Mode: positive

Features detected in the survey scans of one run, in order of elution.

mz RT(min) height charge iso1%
158.003 3.11 1.5e1 - -
112.014 3.11 1.3e1 - -
114.978 3.11 7.1e0 - -
102.015 3.11 7.1e0 - -
157.077 3.13 5.3e0 - -
145.932 3.14 1.0e1 - -
700.162 3.15 3.2e1 - -
112.021 3.15 9.3e0 - -
443.614 3.15 8.1e0 - -
185.990 3.15 1.1e1 - -
183.977 3.15 5.1e0 - -
138.974 3.15 5.1e0 - -
182.977 3.16 1.0e1 - -
230.157 3.16 5.1e0 - -
155.007 3.17 2.2e1 - -
158.010 3.17 1.2e1 - -
159.962 3.18 8.5e0 - -
110.017 3.19 8.1e0 - -
102.023 3.19 7.1e0 - -
209.097 3.20 1.8e1 - -
159.098 3.20 1.1e1 - -
112.016 3.20 9.0e0 - -
112.958 3.20 7.9e0 - -
111.019 3.20 2.0e1 - -
100.507 3.21 9.0e0 - -
353.089 3.22 2.2e1 - -
207.070 3.22 9.1e0 - -
139.025 3.23 9.2e0 - -
142.961 3.23 6.7e0 - -
115.969 3.26 1.1e1 - -
155.005 3.27 3.4e1 - -
186.959 3.29 2.4e1 - -
128.953 3.31 3.1e1 - -
130.966 3.31 2.8e1 - -
112.019 3.31 9.0e0 - -
419.117 3.31 1.3e1 - -
156.974 3.31 6.1e0 - -
757.241 3.34 1.6e1 - -
128.953 3.36 3.1e1 - -
263.150 3.36 1.3e1 - -
